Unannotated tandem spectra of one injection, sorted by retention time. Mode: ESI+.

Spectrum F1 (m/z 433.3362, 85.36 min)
++++ (50-100%) | 321.023 289.084 275.077 141.059 127.095
+++ (20-50%) | 415.344 377.125 322.930 307.260 293.148 149.072
++ (5-20%) | 416.358 321.939 319.041 287.724 210.949 99.111
+ (0-5%) | 208.970

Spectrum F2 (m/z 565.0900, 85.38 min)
++++ (50-100%) | 509.232
+++ (20-50%) | 371.021 335.133
++ (5-20%) | 548.328 547.652 546.669 453.021 310.340 281.262 279.132 271.253
+ (0-5%) | 299.362 282.178 253.284 215.155

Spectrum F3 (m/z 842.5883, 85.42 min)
++++ (50-100%) | 824.842 823.858
+++ (20-50%) | 825.809 813.607 807.630 787.083 784.751 587.596 568.442 560.387 559.659 546.293 184.135
++ (5-20%) | 806.999 599.564 531.028 490.312 423.881

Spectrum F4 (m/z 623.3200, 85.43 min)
++++ (50-100%) | 623.323 434.161
+++ (20-50%) | 435.164 433.159 314.927 245.000 147.118 117.011
++ (5-20%) | 429.068 378.097 377.094 321.032 279.117 246.003 224.058 223.054 159.022 148.122

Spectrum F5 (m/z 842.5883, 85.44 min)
++++ (50-100%) | 824.363
+++ (20-50%) | 764.916 757.738 739.614 715.886 585.608 545.602 399.485
++ (5-20%) | 799.298 795.924 787.675 785.786 782.055 587.537 586.486 560.731 471.523 460.452

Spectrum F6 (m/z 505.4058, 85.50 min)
++++ (50-100%) | 488.331
+++ (20-50%) | 487.470
++ (5-20%) | 496.979 478.368 445.282 417.089 311.261 207.173
+ (0-5%) | 477.478 470.275 461.333 446.932 253.106 227.110 197.053 195.065

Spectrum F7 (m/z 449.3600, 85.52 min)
++++ (50-100%) | 291.099 290.124 142.083 141.072
+++ (20-50%) | 431.445 309.133 308.150 289.163 99.133
++ (5-20%) | 432.353 413.454 393.123 389.362 307.146 235.262 165.043 143.079 100.140

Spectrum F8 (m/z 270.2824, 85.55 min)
++++ (50-100%) | 252.146 158.088
++ (5-20%) | 234.191 228.109 210.157 144.177
+ (0-5%) | 243.071 212.032 197.240 139.076

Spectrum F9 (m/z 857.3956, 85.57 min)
++++ (50-100%) | 839.846 838.893 821.953 708.634 601.578
+++ (20-50%) | 840.715 824.298 808.032 753.897 709.459 693.697 671.788 563.612 505.384 503.467 477.378 424.457 195.023

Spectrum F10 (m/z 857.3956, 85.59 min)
++++ (50-100%) | 839.790
+++ (20-50%) | 840.640 799.045 797.647 601.711 599.655 237.044
++ (5-20%) | 836.770 757.630 747.647 746.002 720.908 655.538 640.672 633.218 613.776 583.516 195.027

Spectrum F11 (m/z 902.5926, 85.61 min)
++++ (50-100%) | 603.575
+++ (20-50%) | 885.929 867.965 826.870 692.721 621.615 601.592 464.348
++ (5-20%) | 885.239 846.806 786.859 781.445 690.642 573.607 503.261 453.172 278.295 218.229

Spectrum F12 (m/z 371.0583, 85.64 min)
++++ (50-100%) | 329.030
+++ (20-50%) | 355.097 353.080 195.027
++ (5-20%) | 311.125 294.980 259.181
+ (0-5%) | 268.933

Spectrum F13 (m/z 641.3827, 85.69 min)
++++ (50-100%) | 624.504 623.634 195.038
+++ (20-50%) | 622.727 585.268 581.441
++ (5-20%) | 604.672 596.090 582.534 568.440 564.363 529.198 511.367 504.170 387.329 383.811 351.168 339.937

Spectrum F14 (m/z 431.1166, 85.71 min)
++++ (50-100%) | 320.952 237.075
+++ (20-50%) | 413.309 375.291 318.991
++ (5-20%) | 414.299 371.302 343.103 209.020
+ (0-5%) | 322.158 311.382 211.078

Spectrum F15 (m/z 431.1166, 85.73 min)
++++ (50-100%) | 320.972 236.996
+++ (20-50%) | 413.144 375.210 318.875
++ (5-20%) | 414.084 371.056 343.038 340.995 311.264 307.286 208.836
+ (0-5%) | 385.383 315.260 304.359 271.318 211.135 125.073

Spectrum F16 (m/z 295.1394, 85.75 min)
++++ (50-100%) | 277.166
+++ (20-50%) | 278.266 235.104
++ (5-20%) | 267.251 265.210 263.301 259.240 252.300 239.053 237.166 219.279 211.179 207.162 181.133 179.182 175.108 170.127 139.144

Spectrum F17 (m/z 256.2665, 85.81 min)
++++ (50-100%) | 238.244 196.238
+++ (20-50%) | 239.241
++ (5-20%) | 228.209 214.164 212.232 211.104 194.011 186.096 182.152 181.110 180.081 165.191 151.069 146.098 116.150 112.126 102.088

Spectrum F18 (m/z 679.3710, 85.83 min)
++++ (50-100%) | 662.499 661.654
++ (5-20%) | 658.784 647.509 620.622 619.794 603.739 549.450 537.524 508.555 493.304 485.453 459.503 399.476 391.278 363.436 356.671 197.182

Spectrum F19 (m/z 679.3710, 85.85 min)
++++ (50-100%) | 662.573 661.404
+++ (20-50%) | 643.440 465.295
++ (5-20%) | 657.232 619.555 591.402 586.302 546.797 512.409 493.429 423.227 421.270 415.194 409.149 310.147 289.287 184.100

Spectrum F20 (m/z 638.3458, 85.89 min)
++++ (50-100%) | 582.252
+++ (20-50%) | 526.189
++ (5-20%) | 581.249 525.186 394.094 393.091
+ (0-5%) | 337.028

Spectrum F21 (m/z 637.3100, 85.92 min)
++++ (50-100%) | 581.250
+++ (20-50%) | 637.312 525.186
++ (5-20%) | 393.091

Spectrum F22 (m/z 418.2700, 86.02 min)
++++ (50-100%) | 401.301 400.280 362.214 361.117 358.292
+++ (20-50%) | 388.151 376.412 359.259 345.260 299.279 237.114 182.215
++ (5-20%) | 374.413 373.177 314.225 248.203 166.106 165.114

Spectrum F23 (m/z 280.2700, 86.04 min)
++++ (50-100%) | 280.267 263.240
+++ (20-50%) | 245.229
++ (5-20%) | 165.165 109.102 95.087
+ (0-5%) | 184.171 179.181 163.150 151.150 149.134 142.124 137.134 135.118 128.108 123.118 114.093 97.102

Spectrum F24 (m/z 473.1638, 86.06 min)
++++ (50-100%) | 195.038
+++ (20-50%) | 237.086
++ (5-20%) | 453.060 408.222 348.217 330.840 297.217 270.082 218.116 121.128 117.135 116.969 92.130
+ (0-5%) | 461.795

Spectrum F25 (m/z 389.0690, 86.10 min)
++++ (50-100%) | 371.077
+++ (20-50%) | 372.162
++ (5-20%) | 345.296 343.298 333.357 329.241 322.258 313.167 304.274 275.153
+ (0-5%) | 368.684 361.165 353.351 291.023 274.286 221.113 195.121 167.052

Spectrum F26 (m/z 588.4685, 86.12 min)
++++ (50-100%) | 571.747 570.994 570.362 142.107
+++ (20-50%) | 534.595 529.594 528.350 442.213 370.306 177.079
++ (5-20%) | 551.036 537.449 473.447 416.456 388.242 374.358 315.141 128.084

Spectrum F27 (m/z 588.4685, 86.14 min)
++++ (50-100%) | 571.521 570.565 528.344
+++ (20-50%) | 546.412
++ (5-20%) | 554.466 553.685 552.579 545.419 535.818 526.328 485.391 394.473 352.377 348.282 307.032 296.313 283.167 282.319

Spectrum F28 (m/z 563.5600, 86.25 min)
++++ (50-100%) | 282.283
+++ (20-50%) | 546.746 545.443 293.181
++ (5-20%) | 509.605 507.414 503.411 327.361 313.338 299.196 255.283 251.277 237.134
+ (0-5%) | 527.642 517.202 489.411 223.118 123.031

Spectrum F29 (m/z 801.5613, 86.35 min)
++++ (50-100%) | 219.176
++ (5-20%) | 782.262 699.188 431.073 426.180 357.219 352.128 316.176 260.027 184.074 94.008

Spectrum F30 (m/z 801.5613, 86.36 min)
++++ (50-100%) | 219.179
+++ (20-50%) | 784.638
++ (5-20%) | 783.861 728.550 203.159

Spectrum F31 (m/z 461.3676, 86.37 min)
++++ (50-100%) | 303.156 289.131 155.089 141.025
+++ (20-50%) | 321.143 307.198 99.096
++ (5-20%) | 443.399 149.015 113.148
+ (0-5%) | 390.348 345.370 313.224 286.988 255.041

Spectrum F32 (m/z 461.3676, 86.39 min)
++++ (50-100%) | 303.117 289.065 155.141 141.026
+++ (20-50%) | 321.252 307.117 85.082
++ (5-20%) | 443.377 149.063 113.116
+ (0-5%) | 444.344 401.179 255.153 166.942

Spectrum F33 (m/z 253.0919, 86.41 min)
++++ (50-100%) | 235.129 210.974 192.991
+++ (20-50%) | 195.044
++ (5-20%) | 221.186 207.180 197.026 179.195 177.124 175.094 165.114 151.057 141.079
+ (0-5%) | 236.264 199.186 169.001 135.163 97.106

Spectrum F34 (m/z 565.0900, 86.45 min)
++++ (50-100%) | 509.197
+++ (20-50%) | 371.077
++ (5-20%) | 548.536 547.624 453.283 335.169 299.278 282.326 281.343 279.144 271.298
+ (0-5%) | 546.792 505.193 215.170

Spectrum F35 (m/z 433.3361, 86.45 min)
++++ (50-100%) | 149.025 98.985
+++ (20-50%) | 377.094 245.000
++ (5-20%) | 321.031 210.953 159.021 147.118
+ (0-5%) | 399.674 375.092 288.189 212.791 167.197 101.995 90.127

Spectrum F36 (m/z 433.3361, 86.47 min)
++++ (50-100%) | 289.063 275.088 141.096 127.062
+++ (20-50%) | 415.239 377.140 322.901 320.894 307.204 293.196 85.107
++ (5-20%) | 416.203 148.882 99.078
+ (0-5%) | 378.113 373.287 334.255 318.982

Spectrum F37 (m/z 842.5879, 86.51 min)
++++ (50-100%) | 825.852 824.712 823.913 808.739 807.655 782.715 779.727 589.008
+++ (20-50%) | 769.392 755.053 614.576 586.546 572.476 525.537 503.441 446.333 436.313 270.188

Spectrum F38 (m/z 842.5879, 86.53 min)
++++ (50-100%) | 825.759 824.779
+++ (20-50%) | 833.003 824.067 807.817 795.731 782.745 587.536 393.048
++ (5-20%) | 812.079 798.326 779.875 764.623 709.790 697.433 659.681 573.706 431.316

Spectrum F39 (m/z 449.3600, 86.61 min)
++++ (50-100%) | 291.103 290.131 142.122 141.043
+++ (20-50%) | 449.355 431.312 309.177 308.182 289.208 143.114 99.108
++ (5-20%) | 432.417 430.339 393.052 390.330 389.247 149.104 100.072

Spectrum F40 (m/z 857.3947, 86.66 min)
++++ (50-100%) | 839.900 838.766 821.770 797.629 769.394
+++ (20-50%) | 840.639 799.584 725.544 667.548 601.720 599.890 576.440 574.831 573.597 523.525 453.289 321.178 219.177

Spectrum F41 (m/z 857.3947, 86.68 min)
++++ (50-100%) | 839.812 838.939
+++ (20-50%) | 797.866 757.973 560.378
++ (5-20%) | 827.756 738.715 719.378 687.272 626.719 601.659 600.652 585.010 577.553 576.682 538.730 440.533 195.087

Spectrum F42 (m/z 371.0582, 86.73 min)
++++ (50-100%) | 328.981
+++ (20-50%) | 353.050 194.998
++ (5-20%) | 355.042 310.997 295.054
+ (0-5%) | 259.199

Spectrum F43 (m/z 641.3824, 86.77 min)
++++ (50-100%) | 624.564 195.055
+++ (20-50%) | 623.584 622.965 583.430 581.562 283.290
++ (5-20%) | 605.525 585.269 567.415 560.467 537.443 522.669 469.867 340.156 284.265 267.327 225.113

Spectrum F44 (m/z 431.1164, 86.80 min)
++++ (50-100%) | 320.947 237.075
+++ (20-50%) | 413.257 375.245 343.109 318.909
++ (5-20%) | 414.304 376.332 371.225 311.286 297.327 210.972
+ (0-5%) | 342.079 307.235 209.040

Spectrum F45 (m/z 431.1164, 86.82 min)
++++ (50-100%) | 320.871 237.023
+++ (20-50%) | 412.987 375.223 318.946
++ (5-20%) | 414.740 413.679 403.320 371.178 343.037 289.256 210.968 208.929
+ (0-5%) | 347.275 341.946 321.909 318.286 297.286

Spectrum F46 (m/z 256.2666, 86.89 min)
++++ (50-100%) | 239.167 238.206
+++ (20-50%) | 228.251 214.040 196.112 180.041
++ (5-20%) | 224.171 220.182 212.245 210.208 200.209 187.028 184.033 183.085 170.048 158.157 147.934 138.948

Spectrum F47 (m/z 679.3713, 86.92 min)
++++ (50-100%) | 662.528 661.404
+++ (20-50%) | 623.449
++ (5-20%) | 633.793 621.471 619.691 618.972 605.372 579.456 553.042 517.525 485.492 465.320 463.266 421.056 348.363 297.979 285.093

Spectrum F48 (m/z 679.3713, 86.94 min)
++++ (50-100%) | 662.512 661.502
+++ (20-50%) | 399.196
++ (5-20%) | 631.467 619.575 605.595 573.656 567.455 549.334 532.402 519.849 507.254 497.368 473.286 447.350 409.217 211.113 189.033

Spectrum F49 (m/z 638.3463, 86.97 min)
++++ (50-100%) | 582.252
+++ (20-50%) | 526.189
++ (5-20%) | 581.247 525.185 394.093 393.091
+ (0-5%) | 337.027

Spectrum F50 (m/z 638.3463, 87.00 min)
++++ (50-100%) | 582.295
++ (5-20%) | 621.402 581.293
+ (0-5%) | 583.232 526.266

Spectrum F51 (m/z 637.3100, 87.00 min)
++++ (50-100%) | 581.249
+++ (20-50%) | 637.312 525.185
++ (5-20%) | 393.091

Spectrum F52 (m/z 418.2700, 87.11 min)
++++ (50-100%) | 401.347 400.340 362.168
+++ (20-50%) | 358.122
++ (5-20%) | 392.761 383.296 373.335 346.286 309.192 306.240 295.331 292.193 251.265 181.227 166.041 164.992 160.068 99.029

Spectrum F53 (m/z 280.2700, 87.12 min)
++++ (50-100%) | 280.267 263.240
+++ (20-50%) | 245.229
++ (5-20%) | 165.166 123.118 109.102 95.087
+ (0-5%) | 179.181 170.156 163.150 156.140 151.150 149.134 142.124 137.134 135.118 128.108 114.093

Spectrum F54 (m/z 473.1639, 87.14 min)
++++ (50-100%) | 195.038
+++ (20-50%) | 237.086 116.969
++ (5-20%) | 261.772
+ (0-5%) | 316.071 295.190 227.144 96.992

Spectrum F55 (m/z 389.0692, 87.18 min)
++++ (50-100%) | 371.231
+++ (20-50%) | 372.369
++ (5-20%) | 333.390 329.136 328.329 315.356 304.337 287.147 277.155 108.013
+ (0-5%) | 370.354 347.312 326.336 325.131 290.253 249.200 247.251 239.151

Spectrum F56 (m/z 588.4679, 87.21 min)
++++ (50-100%) | 571.411 570.567
+++ (20-50%) | 544.738 142.005
++ (5-20%) | 580.209 553.306 531.547 528.298 500.029 497.332 447.480 426.209 408.662 370.254 351.250 333.298 316.393 293.320

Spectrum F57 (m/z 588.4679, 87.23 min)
++++ (50-100%) | 571.422 570.586
+++ (20-50%) | 553.133 370.162 299.992 142.086
++ (5-20%) | 545.127 532.804 469.867 461.706 416.238 399.224 395.202 385.199 339.278 317.937 245.154 128.154

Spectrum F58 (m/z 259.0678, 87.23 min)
++++ (50-100%) | 259.068
++ (5-20%) | 217.020 156.962 114.915
+ (0-5%) | 134.920 99.081 90.012

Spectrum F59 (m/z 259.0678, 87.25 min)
++++ (50-100%) | 241.233 227.210 216.963
+++ (20-50%) | 242.235 148.958
++ (5-20%) | 245.161 231.182 214.195 213.157 199.986 198.918 185.114 183.102 181.073 173.219 171.215 164.898 128.925

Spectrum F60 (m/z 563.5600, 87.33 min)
++++ (50-100%) | 282.267
+++ (20-50%) | 546.442 545.497 327.243 293.195 237.096
++ (5-20%) | 507.505 453.785 433.154 429.371 313.286 281.326 265.247 255.248 251.277 209.181
+ (0-5%) | 503.300 477.401

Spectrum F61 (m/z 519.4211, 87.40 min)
++++ (50-100%) | 501.490
+++ (20-50%) | 502.401
++ (5-20%) | 509.821 504.077 503.395 469.668 461.290 459.040 416.344 389.343 348.211 311.229 293.232 283.278 279.280 241.248 237.285 181.131

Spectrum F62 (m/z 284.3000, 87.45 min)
++++ (50-100%) | 267.277 249.267
+++ (20-50%) | 266.286 248.287
++ (5-20%) | 256.286 158.150
+ (0-5%) | 247.265 228.212 214.222 199.223 157.143

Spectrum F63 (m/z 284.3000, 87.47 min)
++++ (50-100%) | 267.217
+++ (20-50%) | 266.221 249.206
++ (5-20%) | 256.306 248.216 247.202 158.111
+ (0-5%) | 111.143 110.061

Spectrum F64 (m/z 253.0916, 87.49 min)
++++ (50-100%) | 235.148 211.041 192.926
+++ (20-50%) | 195.146
++ (5-20%) | 217.162 207.251 197.140 177.031 175.044 168.998 150.932 146.836 137.073 133.041 119.128
+ (0-5%) | 189.159 165.204 125.101

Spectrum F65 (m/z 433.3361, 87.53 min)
++++ (50-100%) | 149.025 98.985
+++ (20-50%) | 377.095 244.999
++ (5-20%) | 321.034 210.952 208.956 147.119
+ (0-5%) | 388.693 319.228 303.918 297.940 279.116 235.252 219.136 170.902 160.910 132.870

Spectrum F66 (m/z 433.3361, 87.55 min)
++++ (50-100%) | 320.931 289.140 275.091 141.044 127.030
+++ (20-50%) | 416.349 377.025 322.915 307.137 293.172
++ (5-20%) | 415.289 321.848 318.918 279.068 148.907 99.100
+ (0-5%) | 210.871 208.946

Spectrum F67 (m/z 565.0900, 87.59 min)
++++ (50-100%) | 509.214
+++ (20-50%) | 371.030 335.145
++ (5-20%) | 548.195 547.522 546.671 453.252 327.343 309.331 281.346 279.177 271.228
+ (0-5%) | 241.154

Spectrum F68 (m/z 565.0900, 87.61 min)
++++ (50-100%) | 509.194
+++ (20-50%) | 371.027
++ (5-20%) | 547.605 335.202 309.301 281.333 279.113
+ (0-5%) | 510.216 453.224 327.333 310.305 282.302 271.148 241.130 215.107

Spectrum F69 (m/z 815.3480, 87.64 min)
++++ (50-100%) | 797.707 195.019 184.012
+++ (20-50%) | 798.500 796.937
++ (5-20%) | 799.616 772.014 753.815 651.828 630.604 620.659 586.665 573.628 548.660 545.233 509.278 297.253 185.089

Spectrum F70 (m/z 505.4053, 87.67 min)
++++ (50-100%) | 488.345
+++ (20-50%) | 487.546 478.356
++ (5-20%) | 496.980 469.556 447.355 429.377 417.359 283.160 255.280 252.977 235.167 209.256
+ (0-5%) | 459.510 431.390 345.136 311.263 263.291

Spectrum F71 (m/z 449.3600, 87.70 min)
++++ (50-100%) | 291.199 290.195 289.204 142.082 141.116
+++ (20-50%) | 431.347 309.281 308.216 99.137 86.100 85.082
++ (5-20%) | 432.896 432.282 393.144 389.300 149.119 143.150 100.128

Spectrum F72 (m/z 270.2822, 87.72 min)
++++ (50-100%) | 158.195
+++ (20-50%) | 270.286 252.302
++ (5-20%) | 253.272 210.127 144.183
+ (0-5%) | 228.141 226.168 210.878 200.092 167.155 156.088 123.077

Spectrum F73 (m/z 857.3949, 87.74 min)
++++ (50-100%) | 839.773
+++ (20-50%) | 838.822 797.758 795.195 644.950 573.636 195.026
++ (5-20%) | 832.047 639.444 608.620 587.691 502.283 489.852 480.089 425.851 339.377 276.171 237.161

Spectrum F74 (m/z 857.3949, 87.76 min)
++++ (50-100%) | 839.755
+++ (20-50%) | 822.382 811.855 769.721 752.774 673.843 599.469
++ (5-20%) | 821.101 796.905 785.606 767.798 718.592 688.243 602.122 573.796 507.678 443.371 195.100

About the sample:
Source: Mus musculus
Instrument: LTQ Orbitrap Velos
Preparation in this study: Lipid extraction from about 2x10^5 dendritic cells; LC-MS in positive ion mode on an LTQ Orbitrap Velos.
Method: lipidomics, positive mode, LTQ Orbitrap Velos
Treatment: untreated
Time: 0 h
Material: dendritic cells
Data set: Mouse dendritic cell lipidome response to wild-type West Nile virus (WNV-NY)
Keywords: omics, proteomics, West Nile virus
